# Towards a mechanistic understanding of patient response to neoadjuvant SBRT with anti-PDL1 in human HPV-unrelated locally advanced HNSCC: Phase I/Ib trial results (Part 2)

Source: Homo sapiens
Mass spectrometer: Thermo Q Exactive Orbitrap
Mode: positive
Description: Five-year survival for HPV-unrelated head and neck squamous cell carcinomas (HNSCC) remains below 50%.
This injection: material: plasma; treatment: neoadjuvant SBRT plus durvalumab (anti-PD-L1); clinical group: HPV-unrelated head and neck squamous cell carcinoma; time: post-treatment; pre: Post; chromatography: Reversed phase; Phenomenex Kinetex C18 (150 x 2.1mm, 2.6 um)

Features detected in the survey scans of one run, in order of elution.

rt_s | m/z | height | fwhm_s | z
4 | 156.997 | 2.6e4 | 2 | -
4 | 97.065 | 2.0e4 | 4 | -
4 | 197.001 | 1.7e4 | 3 | -
4 | 115.039 | 1.6e4 | 3 | -
4 | 132.035 | 2.8e4 | 8 | -
4 | 91.050 | 1.9e4 | 10 | -
5 | 91.028 | 2.2e4 | 5 | -
5 | 199.001 | 1.9e4 | 7 | -
5 | 264.127 | 1.9e4 | 3 | -
5 | 267.126 | 1.9e4 | 4 | -
5 | 200.018 | 1.7e4 | 3 | -
5 | 147.113 | 1.5e4 | 2 | -
5 | 227.010 | 1.1e5 | 6 | -
5 | 184.961 | 1.9e4 | 3 | -
5 | 270.899 | 1.6e4 | 2 | -
6 | 83.049 | 1.8e4 | 6 | -
7 | 85.039 | 2.0e4 | 5 | -
7 | 163.998 | 1.8e4 | 5 | -
7 | 326.937 | 1.8e4 | 4 | -
7 | 136.022 | 1.7e4 | 2 | -
8 | 217.954 | 2.2e4 | 4 | -
8 | 173.080 | 2.1e4 | 8 | -
8 | 159.084 | 1.9e4 | 4 | -
8 | 436.342 | 1.8e4 | 4 | -
8 | 118.065 | 1.8e4 | 6 | -
8 | 70.013 | 1.6e4 | 2 | -
8 | 145.980 | 2.0e4 | 19 | -
8 | 156.102 | 1.7e4 | 5 | -
9 | 297.897 | 2.3e4 | 5 | -
9 | 75.063 | 2.0e4 | 4 | -
9 | 297.861 | 2.0e4 | 6 | -
9 | 147.076 | 1.8e4 | 4 | -
9 | 342.015 | 1.8e4 | 4 | -
9 | 165.091 | 1.7e4 | 3 | -
9 | 200.012 | 2.2e4 | 13 | -
9 | 197.000 | 1.7e4 | 4 | -
10 | 110.522 | 8.6e4 | 10 | -
10 | 116.524 | 2.7e4 | 4 | -
10 | 188.997 | 2.4e4 | 12 | -
10 | 101.011 | 2.2e4 | 7 | -
10 | 121.971 | 2.2e4 | 8 | -
10 | 129.138 | 2.0e4 | 5 | -
10 | 135.102 | 1.9e4 | 5 | -
10 | 172.018 | 1.8e4 | 15 | -
11 | 200.991 | 2.2e4 | 13 | -
11 | 137.096 | 2.1e4 | 15 | -
11 | 166.004 | 2.0e4 | 18 | -
11 | 119.957 | 2.0e4 | 26 | -
11 | 200.018 | 1.9e4 | 3 | -
11 | 153.998 | 1.9e4 | 20 | -
11 | 270.900 | 2.0e4 | 5 | -
11 | 195.138 | 2.0e4 | 17 | -
12 | 129.054 | 2.4e4 | 3 | -
12 | 234.170 | 2.3e4 | 5 | -
12 | 165.091 | 1.8e4 | 6 | -
12 | 295.896 | 1.7e4 | 3 | -
12 | 133.927 | 1.7e4 | 3 | -
12 | 197.117 | 1.5e4 | 2 | -
12 | 184.961 | 2.1e4 | 8 | -
12 | 212.021 | 1.9e4 | 6 | -
12 | 205.107 | 1.9e4 | 2 | -
12 | 100.112 | 1.8e4 | 2 | -
13 | 132.035 | 2.0e4 | 5 | -
13 | 168.016 | 1.9e4 | 3 | -
14 | 125.060 | 2.1e4 | 9 | -
14 | 211.131 | 1.7e4 | 4 | -
14 | 181.993 | 2.0e4 | 3 | -
14 | 271.226 | 1.9e4 | 3 | -
14 | 267.126 | 1.6e4 | 3 | -
14 | 155.002 | 2.4e4 | 3 | -
14 | 185.153 | 2.2e4 | 18 | -
14 | 119.014 | 1.7e4 | 2 | -
14 | 111.044 | 1.7e4 | 4 | -
14 | 118.065 | 1.5e4 | 2 | -
15 | 253.070 | 2.5e4 | 4 | -
15 | 138.480 | 1.9e4 | 3 | -
15 | 173.080 | 1.8e4 | 5 | -
16 | 87.004 | 2.5e4 | 5 | -
16 | 252.174 | 2.4e4 | 5 | -
16 | 101.012 | 2.6e4 | 13 | -
16 | 159.083 | 1.7e4 | 6 | -
16 | 85.040 | 1.7e4 | 4 | -
16 | 183.138 | 1.6e4 | 3 | -
16 | 110.522 | 8.9e4 | 21 | -
16 | 112.520 | 7.6e4 | 18 | -
16 | 298.894 | 2.6e4 | 20 | -
16 | 326.936 | 2.5e4 | 10 | -
16 | 188.997 | 2.0e4 | 7 | -
16 | 159.965 | 1.9e4 | 10 | -
16 | 281.922 | 1.8e4 | 3 | -
16 | 307.889 | 1.7e4 | 3 | -
16 | 297.860 | 1.7e4 | 2 | -
16 | 172.169 | 1.5e4 | 2 | -
17 | 138.480 | 2.0e4 | 3 | -
18 | 91.027 | 2.3e4 | 8 | -
18 | 70.013 | 2.2e4 | 8 | -
18 | 126.128 | 2.2e4 | 8 | -
18 | 101.079 | 2.1e4 | 4 | -
18 | 96.515 | 1.9e4 | 7 | -
18 | 164.006 | 1.9e4 | 17 | -
18 | 129.091 | 1.7e4 | 6 | -
18 | 129.054 | 2.0e4 | 6 | -
18 | 86.079 | 1.9e4 | 7 | -
18 | 83.037 | 2.5e4 | 8 | -
18 | 270.900 | 2.2e4 | 6 | -
18 | 133.927 | 1.8e4 | 6 | -
18 | 147.076 | 1.7e4 | 3 | -
19 | 135.117 | 2.3e4 | 22 | -
19 | 199.001 | 2.1e4 | 20 | -
19 | 211.044 | 1.9e4 | 3 | -
19 | 140.068 | 1.8e4 | 4 | -
19 | 111.080 | 1.8e4 | 5 | -
19 | 197.001 | 2.0e4 | 3 | -
19 | 97.040 | 2.6e4 | 27 | -
19 | 132.035 | 2.6e4 | 11 | -
19 | 173.030 | 2.0e4 | 23 | -
19 | 217.959 | 1.8e4 | 6 | -
19 | 84.960 | 1.8e4 | 7 | -
20 | 302.019 | 1.7e4 | 4 | -
21 | 351.012 | 2.2e4 | 5 | -
21 | 172.018 | 2.0e4 | 14 | -
21 | 307.889 | 1.7e4 | 7 | -
21 | 142.097 | 1.6e4 | 4 | -
21 | 125.530 | 2.3e4 | 4 | -
21 | 173.117 | 2.0e4 | 8 | -
21 | 182.947 | 1.6e4 | 4 | -
22 | 121.971 | 2.5e4 | 15 | -
22 | 182.022 | 2.4e4 | 13 | -
22 | 173.080 | 2.0e4 | 3 | -
22 | 187.931 | 1.8e4 | 4 | -
22 | 76.076 | 1.8e4 | 7 | -
22 | 168.123 | 1.5e4 | 3 | -
23 | 129.054 | 2.1e4 | 6 | -
23 | 89.107 | 2.1e4 | 13 | -
23 | 166.943 | 2.2e4 | 19 | -
23 | 176.927 | 1.9e4 | 4 | -
23 | 118.978 | 1.9e4 | 20 | -
23 | 115.039 | 1.7e4 | 5 | -
24 | 237.954 | 2.1e4 | 16 | -
24 | 137.096 | 2.1e4 | 14 | -
24 | 187.984 | 1.9e4 | 6 | -
24 | 135.101 | 1.9e4 | 3 | -
24 | 159.084 | 1.8e4 | 3 | -
24 | 195.138 | 1.8e4 | 2 | -
24 | 227.200 | 2.2e4 | 26 | -
24 | 146.961 | 2.0e4 | 10 | -
24 | 211.131 | 1.9e4 | 10 | -
24 | 105.110 | 1.8e4 | 3 | -
24 | 91.054 | 1.7e4 | 7 | -
24 | 237.221 | 1.6e4 | 5 | -
24 | 138.480 | 1.7e4 | 3 | -
25 | 156.997 | 2.5e4 | 3 | -
26 | 137.964 | 1.8e4 | 7 | -
26 | 99.014 | 6.2e4 | 10 | -
27 | 116.082 | 2.1e4 | 12 | -
27 | 129.054 | 2.3e4 | 7 | -
27 | 188.997 | 2.1e4 | 8 | -
27 | 97.065 | 2.0e4 | 24 | -
27 | 163.998 | 1.7e4 | 2 | -
27 | 101.079 | 1.6e4 | 4 | -
28 | 114.066 | 2.6e4 | 30 | -
28 | 174.112 | 2.1e4 | 16 | -
28 | 297.897 | 2.0e4 | 12 | -
28 | 103.131 | 2.0e4 | 3 | -
28 | 125.529 | 1.9e4 | 6 | -
28 | 135.101 | 1.9e4 | 3 | -
28 | 122.547 | 9.2e4 | 4 | -
28 | 176.927 | 2.0e4 | 3 | -
28 | 211.044 | 1.9e4 | 11 | -
28 | 200.012 | 1.7e4 | 8 | -
28 | 85.040 | 1.6e4 | 8 | -
28 | 199.998 | 2.3e4 | 29 | -
29 | 203.994 | 2.4e4 | 22 | -
29 | 213.023 | 2.2e4 | 6 | -
29 | 149.988 | 2.0e4 | 7 | -
29 | 118.065 | 1.8e4 | 3 | -
29 | 99.014 | 6.2e4 | 3 | -
29 | 220.051 | 2.3e4 | 5 | -
29 | 223.096 | 1.6e4 | 5 | -
29 | 181.122 | 2.2e4 | 14 | -
29 | 123.080 | 2.0e4 | 24 | -
29 | 135.080 | 2.0e4 | 6 | -
29 | 86.079 | 1.9e4 | 5 | -
29 | 164.006 | 1.9e4 | 5 | -
29 | 155.070 | 1.8e4 | 15 | -
29 | 165.091 | 1.7e4 | 8 | -
29 | 221.994 | 1.7e4 | 2 | -
29 | 138.480 | 1.7e4 | 7 | -
29 | 115.039 | 1.6e4 | 4 | -
30 | 307.889 | 2.3e4 | 5 | -
30 | 270.899 | 2.1e4 | 9 | -
30 | 111.044 | 2.1e4 | 10 | -
30 | 250.147 | 1.7e4 | 3 | -
31 | 159.006 | 2.1e4 | 4 | -
31 | 159.084 | 2.1e4 | 7 | -
31 | 241.216 | 2.0e4 | 22 | -
31 | 91.054 | 1.5e4 | 2 | -
31 | 91.050 | 2.0e4 | 10 | -
31 | 234.170 | 1.9e4 | 16 | -
31 | 173.117 | 1.6e4 | 5 | -
